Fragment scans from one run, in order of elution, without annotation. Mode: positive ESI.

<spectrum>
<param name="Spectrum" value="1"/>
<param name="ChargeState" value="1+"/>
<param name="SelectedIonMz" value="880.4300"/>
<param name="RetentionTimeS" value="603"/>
<mz>450.2468 657.3015 665.3455 666.2620 695.6938 711.3337 827.4868 845.3873 862.4863 863.3510</mz>
<rel>0.21 0.04 1.00 0.04 0.08 0.07 0.05 0.25 0.23 0.34</rel>
</spectrum>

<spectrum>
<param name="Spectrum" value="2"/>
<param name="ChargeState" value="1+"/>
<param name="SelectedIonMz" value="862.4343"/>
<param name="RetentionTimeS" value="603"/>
<mz>602.6812 651.5231 677.5593 695.4085 809.5190 824.1675 826.3867 827.3943 844.4276 845.3032</mz>
<rel>0.13 0.11 0.37 0.17 0.16 0.17 0.11 0.87 1.00 0.48</rel>
</spectrum>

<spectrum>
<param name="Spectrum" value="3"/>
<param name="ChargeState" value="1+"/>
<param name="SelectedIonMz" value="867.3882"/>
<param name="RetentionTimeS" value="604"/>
<mz>437.1486 453.1520 585.5190 607.5967 682.6459 807.4991 832.5443 835.2392 849.4401 850.4807</mz>
<rel>1.00 0.32 0.04 0.03 0.04 0.05 0.05 0.03 0.18 0.11</rel>
</spectrum>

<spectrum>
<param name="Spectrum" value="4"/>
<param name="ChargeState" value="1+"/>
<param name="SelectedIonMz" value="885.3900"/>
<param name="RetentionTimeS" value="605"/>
<mz>282.9958 453.1622 454.1679 455.1616 603.6323 625.5663 839.3167 850.4090 867.3054 868.4153</mz>
<rel>0.09 0.80 1.00 0.71 0.04 0.26 0.03 0.04 0.11 0.09</rel>
</spectrum>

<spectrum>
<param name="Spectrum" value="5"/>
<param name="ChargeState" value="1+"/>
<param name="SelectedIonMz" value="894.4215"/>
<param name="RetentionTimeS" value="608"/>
<mz>283.0467 612.6679 759.4261 760.3332 838.3474 848.4591 858.4124 859.4222 876.5512 877.4707</mz>
<rel>0.15 0.18 0.17 0.38 0.22 0.17 0.33 1.00 0.99 0.83</rel>
</spectrum>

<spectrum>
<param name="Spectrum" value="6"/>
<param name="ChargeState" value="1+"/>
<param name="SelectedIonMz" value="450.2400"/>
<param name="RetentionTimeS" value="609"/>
<mz>298.0526 299.0703 383.1709 393.0592 394.0749 415.1743 431.1667 432.2420 433.1552 433.8021</mz>
<rel>0.03 0.04 0.22 0.03 0.09 0.06 0.04 0.24 1.00 0.03</rel>
</spectrum>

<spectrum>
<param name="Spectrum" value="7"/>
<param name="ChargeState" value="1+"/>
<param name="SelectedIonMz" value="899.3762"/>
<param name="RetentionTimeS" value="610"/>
<mz>453.1633 469.1852 487.2795 601.3873 639.5903 714.7077 785.4794 855.2827 881.4477 882.4428</mz>
<rel>0.50 0.30 0.17 0.39 0.16 0.15 0.14 0.18 1.00 0.38</rel>
</spectrum>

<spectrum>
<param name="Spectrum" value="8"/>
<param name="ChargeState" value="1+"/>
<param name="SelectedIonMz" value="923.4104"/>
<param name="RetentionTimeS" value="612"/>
<mz>453.2167 493.1758 663.5379 760.3834 773.3149 865.4218 888.5154 905.4397 906.4915 923.4238</mz>
<rel>0.10 0.11 0.14 0.14 0.28 0.13 0.17 0.74 0.22 1.00</rel>
</spectrum>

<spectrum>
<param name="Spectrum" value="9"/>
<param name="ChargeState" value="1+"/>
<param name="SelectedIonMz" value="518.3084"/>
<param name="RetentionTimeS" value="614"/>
<mz>102.1279 113.0590 133.0644 173.0948 184.0717 191.1051 196.0065 219.1166 233.1548 263.7243</mz>
<rel>0.32 1.00 0.57 0.31 0.59 0.52 0.24 0.25 0.25 0.25</rel>
</spectrum>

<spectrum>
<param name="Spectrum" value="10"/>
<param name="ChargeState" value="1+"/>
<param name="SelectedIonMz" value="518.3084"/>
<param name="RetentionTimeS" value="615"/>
<mz>297.1360 431.1937 465.2390 472.1136 474.1875 483.2419 487.9097 500.1727 501.1918 509.5541</mz>
<rel>0.10 0.06 0.10 0.10 0.06 0.72 0.07 0.57 1.00 0.07</rel>
</spectrum>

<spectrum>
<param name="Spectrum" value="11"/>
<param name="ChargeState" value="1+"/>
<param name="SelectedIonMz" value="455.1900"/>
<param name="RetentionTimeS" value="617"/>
<mz>210.1217 211.1224 227.1774 228.1777 395.2716 419.2742 425.2085 436.3437 437.2837 438.2680</mz>
<rel>0.18 0.23 0.16 0.11 0.12 0.14 0.14 0.51 1.00 0.26</rel>
</spectrum>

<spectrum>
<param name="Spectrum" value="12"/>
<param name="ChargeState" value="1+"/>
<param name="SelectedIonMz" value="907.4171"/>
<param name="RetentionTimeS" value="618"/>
<mz>172.1205 283.0174 286.9884 442.3080 473.1603 529.9934 623.2174 647.5014 681.1019 773.2809</mz>
<rel>0.07 1.00 0.10 0.08 0.08 0.07 0.11 0.08 0.07 0.11</rel>
</spectrum>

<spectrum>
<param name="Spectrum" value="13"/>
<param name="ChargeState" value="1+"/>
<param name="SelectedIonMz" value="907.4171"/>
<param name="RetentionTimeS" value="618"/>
<mz>283.0452 495.2895 585.2691 625.5634 647.5219 649.5313 757.4022 759.4196 773.2874 889.3893</mz>
<rel>0.12 0.04 0.04 0.10 1.00 0.05 0.10 0.04 0.07 0.12</rel>
</spectrum>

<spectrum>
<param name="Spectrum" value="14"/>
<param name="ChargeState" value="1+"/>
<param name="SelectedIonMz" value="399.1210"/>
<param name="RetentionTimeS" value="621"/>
<mz>119.0611 133.0423 187.0963 213.0341 249.0803 297.2255 299.1110 329.1345 363.2261 381.2057</mz>
<rel>0.39 0.12 0.15 0.19 0.29 0.30 0.30 0.15 0.13 1.00</rel>
</spectrum>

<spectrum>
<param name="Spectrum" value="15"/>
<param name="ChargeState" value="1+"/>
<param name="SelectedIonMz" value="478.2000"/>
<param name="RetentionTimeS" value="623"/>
<mz>119.0408 120.0174 209.1870 251.1327 253.1888 415.1859 432.1974 443.2223 460.1356 461.1955</mz>
<rel>0.50 0.26 0.15 0.13 0.13 0.24 0.76 0.15 0.96 1.00</rel>
</spectrum>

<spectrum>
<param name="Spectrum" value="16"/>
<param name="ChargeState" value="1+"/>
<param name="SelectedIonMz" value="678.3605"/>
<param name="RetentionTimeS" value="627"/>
<mz>493.3198 643.3752 660.2841 661.4169 662.1238</mz>
<rel>0.10 0.05 0.14 1.00 0.04</rel>
</spectrum>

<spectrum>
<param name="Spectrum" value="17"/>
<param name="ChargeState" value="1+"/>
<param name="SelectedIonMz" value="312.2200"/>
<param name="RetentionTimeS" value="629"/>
<mz>165.0255 183.0137 221.0045 239.0468 256.1004 266.1565 267.1745 277.1269 294.1853 295.1473</mz>
<rel>0.06 0.31 0.03 1.00 0.06 0.03 0.08 0.08 0.24 0.34</rel>
</spectrum>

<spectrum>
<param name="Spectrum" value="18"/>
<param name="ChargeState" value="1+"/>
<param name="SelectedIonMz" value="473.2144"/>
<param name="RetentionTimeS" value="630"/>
<mz>119.0267 323.1493 399.2544 413.1792 417.1657 427.1495 429.2700 437.1462 455.1755 456.2391</mz>
<rel>0.78 0.08 0.06 0.13 0.08 0.38 0.07 0.09 1.00 0.24</rel>
</spectrum>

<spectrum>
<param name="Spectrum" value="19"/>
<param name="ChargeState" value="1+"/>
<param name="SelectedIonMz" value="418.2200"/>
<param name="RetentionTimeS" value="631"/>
<mz>119.0850 120.0883 121.0915 122.0947 418.2259</mz>
<rel>1.00 0.92 0.25 0.02 1.00</rel>
</spectrum>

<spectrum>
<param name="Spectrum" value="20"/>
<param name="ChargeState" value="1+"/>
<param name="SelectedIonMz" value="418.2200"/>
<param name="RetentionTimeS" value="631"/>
<mz>119.0179 120.0244 121.0187 126.9597 279.0471 280.0732 296.0659 297.0680 298.0617 400.1614</mz>
<rel>1.00 0.97 0.30 0.06 0.06 0.08 0.08 0.24 0.23 0.10</rel>
</spectrum>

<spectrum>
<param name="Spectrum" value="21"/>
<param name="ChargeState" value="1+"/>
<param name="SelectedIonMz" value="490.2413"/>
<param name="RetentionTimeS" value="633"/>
<mz>297.0764 376.2389 415.2646 416.2142 417.1823 444.1954 455.3007 472.2454 473.2474 474.1284</mz>
<rel>0.06 0.05 0.24 0.21 0.15 0.09 0.17 0.31 1.00 0.04</rel>
</spectrum>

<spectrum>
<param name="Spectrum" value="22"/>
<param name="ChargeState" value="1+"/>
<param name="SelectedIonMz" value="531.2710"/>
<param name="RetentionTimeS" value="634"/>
<mz>119.0180 132.9828 235.1067 237.1106 243.0409 261.0569 279.0515 307.0572 397.1724 411.1390</mz>
<rel>0.34 0.29 0.67 0.09 0.32 0.11 0.16 0.70 0.56 1.00</rel>
</spectrum>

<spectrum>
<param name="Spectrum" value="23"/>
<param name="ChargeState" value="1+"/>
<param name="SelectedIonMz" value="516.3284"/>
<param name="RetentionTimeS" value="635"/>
<mz>375.2287 382.1677 415.1411 440.3004 456.2753 460.3078 472.3455 481.2298 498.3225 499.2645</mz>
<rel>0.08 0.17 0.32 0.08 0.08 0.08 0.08 0.25 0.41 1.00</rel>
</spectrum>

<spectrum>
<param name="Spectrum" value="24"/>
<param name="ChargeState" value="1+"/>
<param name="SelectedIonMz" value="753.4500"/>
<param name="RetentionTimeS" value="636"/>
<mz>233.1111 279.1433 293.1593 339.1883 437.2228 693.4971 709.4378 718.3993 735.5618 736.4745</mz>
<rel>0.24 0.22 0.38 1.00 0.20 0.78 0.10 0.13 0.44 0.65</rel>
</spectrum>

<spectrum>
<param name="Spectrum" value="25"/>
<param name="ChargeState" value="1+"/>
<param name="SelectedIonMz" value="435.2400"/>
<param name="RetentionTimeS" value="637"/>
<mz>171.0438 287.1245 322.9039 324.0944 368.2137 379.1292 389.1726 399.1608 417.2187 418.2017</mz>
<rel>0.05 0.09 0.10 0.07 0.05 0.12 0.11 0.05 0.43 1.00</rel>
</spectrum>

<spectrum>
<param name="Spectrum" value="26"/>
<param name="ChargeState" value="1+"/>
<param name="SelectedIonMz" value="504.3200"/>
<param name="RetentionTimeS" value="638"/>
<mz>363.2345 415.1762 416.2907 419.2468 430.1878 448.2209 459.3140 469.2243 486.2284 487.2488</mz>
<rel>0.03 0.22 0.03 0.05 0.05 0.03 0.05 0.22 0.18 1.00</rel>
</spectrum>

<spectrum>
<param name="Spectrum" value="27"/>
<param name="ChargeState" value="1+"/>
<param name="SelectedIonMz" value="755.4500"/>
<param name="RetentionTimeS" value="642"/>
<mz>293.2109 340.2433 341.2628 437.1871 621.2446 695.4678 720.2557 725.5128 737.3508 738.4431</mz>
<rel>0.15 0.25 0.20 0.15 0.24 0.32 0.45 0.20 0.86 1.00</rel>
</spectrum>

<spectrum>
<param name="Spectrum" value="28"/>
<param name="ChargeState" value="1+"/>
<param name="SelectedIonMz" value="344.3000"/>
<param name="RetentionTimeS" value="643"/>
<mz>116.0701 162.0755 234.1528 239.1995 240.2309 241.2344 269.1263 270.1295 326.0705 326.1833</mz>
<rel>0.04 0.04 0.04 0.03 0.10 0.40 0.27 1.00 0.04 0.04</rel>
</spectrum>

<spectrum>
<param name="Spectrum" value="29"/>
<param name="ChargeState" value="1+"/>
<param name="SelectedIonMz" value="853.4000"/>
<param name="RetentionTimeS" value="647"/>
<mz>423.1978 437.1645 438.1437 439.1417 654.5709 668.5759 818.3129 835.4869 836.4823</mz>
<rel>0.02 0.62 1.00 0.77 0.06 0.03 0.03 0.05 0.06</rel>
</spectrum>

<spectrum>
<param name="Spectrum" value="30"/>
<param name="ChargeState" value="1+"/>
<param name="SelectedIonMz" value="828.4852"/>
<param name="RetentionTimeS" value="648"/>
<mz>412.2375 413.1921 414.2799 627.6371 628.5909 629.5454 643.5398 793.3969 810.3841 811.5106</mz>
<rel>0.04 0.07 0.12 0.07 0.16 1.00 0.13 0.17 0.14 0.12</rel>
</spectrum>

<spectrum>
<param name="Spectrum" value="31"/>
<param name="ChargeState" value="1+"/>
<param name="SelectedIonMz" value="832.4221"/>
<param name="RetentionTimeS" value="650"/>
<mz>295.2402 355.1192 633.6271 647.5195 745.5822 751.4084 786.4333 797.4587 814.3290 815.4399</mz>
<rel>0.17 0.25 0.31 0.74 0.46 0.25 0.16 0.75 1.00 0.91</rel>
</spectrum>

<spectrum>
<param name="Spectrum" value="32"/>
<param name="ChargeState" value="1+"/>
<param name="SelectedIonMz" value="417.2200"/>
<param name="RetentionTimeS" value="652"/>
<mz>119.0850 120.0883 121.0916 417.2222</mz>
<rel>1.00 0.63 0.15 0.04</rel>
</spectrum>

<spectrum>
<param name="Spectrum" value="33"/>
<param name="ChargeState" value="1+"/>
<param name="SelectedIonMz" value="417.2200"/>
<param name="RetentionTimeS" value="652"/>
<mz>119.0353 120.0421 121.0299 126.9759 132.9953 278.0526 279.0396 295.0792 296.0639 297.0502</mz>
<rel>1.00 0.68 0.19 0.06 0.05 0.05 0.08 0.05 0.17 0.24</rel>
</spectrum>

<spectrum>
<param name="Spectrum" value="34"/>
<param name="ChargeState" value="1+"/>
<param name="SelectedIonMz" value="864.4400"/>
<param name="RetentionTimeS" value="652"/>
<mz>653.6050 679.5611 753.6821 761.6260 762.5752 820.4039 828.7797 829.4788 846.2892 847.5539</mz>
<rel>0.48 0.37 0.09 0.08 0.08 0.10 0.14 0.33 0.42 1.00</rel>
</spectrum>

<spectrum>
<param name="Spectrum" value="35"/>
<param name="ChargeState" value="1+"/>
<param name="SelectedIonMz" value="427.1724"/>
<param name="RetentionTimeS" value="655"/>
<mz>97.0227 126.9880 133.0255 247.0312 259.0467 277.0755 409.1730 410.2123</mz>
<rel>0.03 0.03 0.21 0.16 0.11 1.00 0.23 0.02</rel>
</spectrum>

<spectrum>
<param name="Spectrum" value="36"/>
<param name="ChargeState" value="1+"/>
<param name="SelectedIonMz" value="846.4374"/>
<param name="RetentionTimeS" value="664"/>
<mz>281.1361 397.2954 415.2449 432.2320 531.2524 661.6339 693.3724 828.2712 829.4863</mz>
<rel>0.03 0.03 1.00 0.32 0.08 0.12 0.02 0.02 0.06</rel>
</spectrum>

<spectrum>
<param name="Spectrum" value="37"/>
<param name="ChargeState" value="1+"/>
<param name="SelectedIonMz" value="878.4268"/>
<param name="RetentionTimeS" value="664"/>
<mz>464.0119 577.6688 693.7322 817.1852 824.1837 833.7927 843.3064 850.5609 860.5117 861.5966</mz>
<rel>0.22 0.41 0.42 0.29 0.43 0.33 1.00 0.36 0.82 0.98</rel>
</spectrum>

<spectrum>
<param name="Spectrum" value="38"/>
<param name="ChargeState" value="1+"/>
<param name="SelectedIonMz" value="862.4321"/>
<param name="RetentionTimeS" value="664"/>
<mz>631.2874 651.5400 655.5914 677.6837 775.4302 809.7355 824.2924 827.4586 844.4062 845.4096</mz>
<rel>0.31 0.95 0.40 0.81 0.37 0.39 0.31 0.72 1.00 0.42</rel>
</spectrum>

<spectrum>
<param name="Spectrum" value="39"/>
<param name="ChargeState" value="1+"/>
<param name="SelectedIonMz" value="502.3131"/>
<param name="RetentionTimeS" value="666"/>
<mz>372.1698 373.1553 413.1946 415.1889 428.1874 429.1602 467.2478 472.3126 484.2959 485.2907</mz>
<rel>0.04 0.07 0.06 0.09 0.06 0.16 0.07 0.05 0.13 1.00</rel>
</spectrum>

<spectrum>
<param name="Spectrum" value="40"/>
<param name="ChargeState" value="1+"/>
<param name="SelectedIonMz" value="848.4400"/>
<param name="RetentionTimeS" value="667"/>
<mz>415.1710 416.1668 417.1884 432.2552 433.2596 434.1888 649.6368 747.4943 830.2867 831.4017</mz>
<rel>0.67 1.00 0.73 0.08 0.18 0.10 0.10 0.18 0.12 0.07</rel>
</spectrum>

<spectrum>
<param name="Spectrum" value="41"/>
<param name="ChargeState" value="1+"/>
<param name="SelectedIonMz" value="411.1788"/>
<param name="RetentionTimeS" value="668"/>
<mz>105.0651 111.0262 132.9949 201.0373 243.0677 261.0800 277.0962 392.3323 393.2041 394.3144</mz>
<rel>0.03 0.11 1.00 0.03 0.30 0.34 0.09 0.04 0.23 0.03</rel>
</spectrum>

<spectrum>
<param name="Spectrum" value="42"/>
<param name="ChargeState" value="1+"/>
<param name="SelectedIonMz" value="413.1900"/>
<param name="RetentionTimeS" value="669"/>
<mz>119.0291 128.9778 132.9958 173.0340 199.0540 215.0274 245.0516 263.0797 279.0686 395.1840</mz>
<rel>0.26 0.13 0.25 0.07 0.11 0.07 0.15 0.16 1.00 0.44</rel>
</spectrum>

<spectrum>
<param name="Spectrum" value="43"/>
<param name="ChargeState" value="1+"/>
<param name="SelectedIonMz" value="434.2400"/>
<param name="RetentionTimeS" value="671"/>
<mz>210.0386 229.0595 323.0995 359.1322 378.1255 388.1554 399.1595 403.1005 416.2274 417.2062</mz>
<rel>0.04 0.04 0.37 0.04 0.07 0.04 0.07 0.12 0.28 1.00</rel>
</spectrum>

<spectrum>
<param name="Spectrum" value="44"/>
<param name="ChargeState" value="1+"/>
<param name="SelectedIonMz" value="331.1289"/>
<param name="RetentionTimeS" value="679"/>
<mz>83.0553 174.9709 180.9969 227.0000 231.0132 275.0442 285.1338 303.1526 312.1539 313.1422</mz>
<rel>0.08 0.57 0.05 0.06 0.35 1.00 0.04 0.05 0.07 0.27</rel>
</spectrum>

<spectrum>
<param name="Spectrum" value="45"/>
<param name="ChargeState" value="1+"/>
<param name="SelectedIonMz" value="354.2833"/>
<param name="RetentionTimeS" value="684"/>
<mz>103.0719 175.0713 266.9431 337.2111</mz>
<rel>1.00 0.79 0.04 0.43</rel>
</spectrum>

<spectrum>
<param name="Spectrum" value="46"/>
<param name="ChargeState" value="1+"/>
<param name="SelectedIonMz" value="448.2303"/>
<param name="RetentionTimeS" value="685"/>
<mz>239.1511 313.1597 314.2198 357.1703 392.1133 404.2253 413.2381 430.2638 431.1979 432.1677</mz>
<rel>0.14 0.05 0.08 0.06 0.13 0.09 0.09 0.35 1.00 0.10</rel>
</spectrum>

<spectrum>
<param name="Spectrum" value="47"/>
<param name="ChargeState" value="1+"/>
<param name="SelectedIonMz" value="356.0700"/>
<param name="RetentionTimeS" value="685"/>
<mz>91.0571 92.0569 266.9964 267.9977 268.9768 269.9773 285.0084 286.0085 340.0379 356.0687</mz>
<rel>0.19 0.03 0.03 0.04 0.04 0.07 0.59 1.00 0.04 0.91</rel>
</spectrum>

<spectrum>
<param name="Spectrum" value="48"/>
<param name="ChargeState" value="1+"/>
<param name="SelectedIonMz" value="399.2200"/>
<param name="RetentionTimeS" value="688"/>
<mz>119.0549 129.0081 133.0258 261.1092 263.0985 279.1059 299.1469 329.1594 353.1547 381.1992</mz>
<rel>1.00 0.08 0.06 0.20 0.13 0.36 0.09 0.05 0.04 0.20</rel>
</spectrum>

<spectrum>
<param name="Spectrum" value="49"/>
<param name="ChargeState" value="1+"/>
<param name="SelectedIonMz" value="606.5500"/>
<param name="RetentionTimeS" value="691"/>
<mz>265.1844 266.1957 267.2054 268.1934 321.2284 495.2359 553.2538 571.2601 588.2966 589.3499</mz>
<rel>0.29 0.15 0.13 0.06 0.05 0.05 0.10 1.00 0.08 0.13</rel>
</spectrum>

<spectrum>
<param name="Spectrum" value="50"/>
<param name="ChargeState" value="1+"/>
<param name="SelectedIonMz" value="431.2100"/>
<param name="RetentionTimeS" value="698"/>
<mz>119.0511 281.0957 297.0776 320.8965 357.1743 385.1834 395.1650 413.1772 414.1467 415.0532</mz>
<rel>0.11 0.14 0.24 0.17 0.65 0.23 0.11 1.00 0.55 0.13</rel>
</spectrum>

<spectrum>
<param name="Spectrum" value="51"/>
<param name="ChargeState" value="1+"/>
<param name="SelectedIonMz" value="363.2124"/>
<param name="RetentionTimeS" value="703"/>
<mz>179.0669 221.1501 235.1293 235.1655 249.1449 263.1239 265.1397 293.1343 333.2021 335.2180</mz>
<rel>0.13 1.00 0.09 0.08 0.44 0.23 0.11 0.26 0.10 0.11</rel>
</spectrum>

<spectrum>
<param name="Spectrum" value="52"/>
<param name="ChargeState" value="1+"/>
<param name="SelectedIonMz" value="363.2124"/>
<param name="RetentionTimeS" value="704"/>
<mz>195.0630 221.0937 249.0788 263.0941 293.1062 307.0970 317.1718 333.1689 335.1681 345.1741</mz>
<rel>0.07 0.04 0.18 0.18 0.59 0.21 0.12 1.00 0.14 0.24</rel>
</spectrum>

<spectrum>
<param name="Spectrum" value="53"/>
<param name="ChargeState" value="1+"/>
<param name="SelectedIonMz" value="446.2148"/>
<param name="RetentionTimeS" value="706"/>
<mz>235.1478 295.0353 335.1125 390.1319 391.0981 411.1779 415.1964 428.2361 429.2280 430.0806</mz>
<rel>0.06 0.06 0.06 0.06 0.06 0.06 0.24 0.20 1.00 0.25</rel>
</spectrum>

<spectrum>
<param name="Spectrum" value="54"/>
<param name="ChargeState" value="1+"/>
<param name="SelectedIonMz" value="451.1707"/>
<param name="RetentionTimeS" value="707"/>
<mz>283.1152 301.1246 377.1989 391.1995 395.1181 405.2279 415.1944 432.2864 433.2222 434.2226</mz>
<rel>0.13 0.11 0.19 0.17 0.36 0.13 0.16 0.17 1.00 0.52</rel>
</spectrum>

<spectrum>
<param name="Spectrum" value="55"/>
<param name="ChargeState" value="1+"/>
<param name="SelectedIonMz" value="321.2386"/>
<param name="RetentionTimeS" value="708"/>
<mz>221.0945 247.0969 251.1251 261.0748 265.0999 275.1893 279.1181 291.2027 293.1326 303.1709</mz>
<rel>0.13 0.04 1.00 0.04 0.12 0.04 0.04 0.07 0.07 0.48</rel>
</spectrum>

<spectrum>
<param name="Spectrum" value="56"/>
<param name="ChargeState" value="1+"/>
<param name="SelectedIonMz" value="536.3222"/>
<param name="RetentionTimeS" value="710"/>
<mz>97.0645 115.0748 149.0443 184.0727 189.0932 281.0499 299.0602 344.9740 415.0338 520.9158</mz>
<rel>0.04 1.00 0.10 0.05 0.04 0.15 0.23 0.05 0.08 0.22</rel>
</spectrum>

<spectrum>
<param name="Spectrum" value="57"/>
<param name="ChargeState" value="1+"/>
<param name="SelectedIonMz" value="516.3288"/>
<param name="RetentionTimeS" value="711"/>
<mz>118.9945 279.1393 373.1518 443.2313 460.2903 470.3000 481.2216 498.2775 499.2858 507.4798</mz>
<rel>0.07 0.04 0.27 0.07 0.11 0.08 0.12 0.20 1.00 0.05</rel>
</spectrum>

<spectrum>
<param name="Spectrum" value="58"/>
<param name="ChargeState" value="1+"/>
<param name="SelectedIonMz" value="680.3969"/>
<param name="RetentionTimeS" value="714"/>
<mz>265.0954 311.2006 375.2415 393.1954 439.2174 587.3096 645.3337 645.9898 662.3435 663.3282</mz>
<rel>0.04 0.03 0.04 0.10 0.07 0.08 1.00 0.04 0.08 0.39</rel>
</spectrum>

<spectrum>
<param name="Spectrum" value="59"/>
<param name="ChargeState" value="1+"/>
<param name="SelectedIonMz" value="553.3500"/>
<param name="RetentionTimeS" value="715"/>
<mz>265.1367 266.1315 312.1461 459.0831 490.2368 507.3035 518.2840 523.3543 535.3298 536.2745</mz>
<rel>0.50 0.43 0.08 0.11 0.10 0.11 0.11 0.22 0.72 1.00</rel>
</spectrum>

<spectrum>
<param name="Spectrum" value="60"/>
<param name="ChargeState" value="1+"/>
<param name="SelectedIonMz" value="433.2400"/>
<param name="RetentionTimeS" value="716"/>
<mz>98.9838 119.0850 165.0651 191.1056 208.9521 210.9490 253.1324 283.1425 299.1378 362.2723</mz>
<rel>0.75 1.00 0.10 0.07 0.09 0.14 0.12 0.06 0.06 0.10</rel>
</spectrum>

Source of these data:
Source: Homo sapiens
Mass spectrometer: LTQ Orbitrap Velos
Preparation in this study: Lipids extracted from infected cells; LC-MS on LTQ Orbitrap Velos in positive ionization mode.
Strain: 2B4
Time: 0 h post-infection
Material: cells
Method: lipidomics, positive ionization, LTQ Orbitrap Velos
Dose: MOI 5
Treatment: icSARS-CoV infection
Study: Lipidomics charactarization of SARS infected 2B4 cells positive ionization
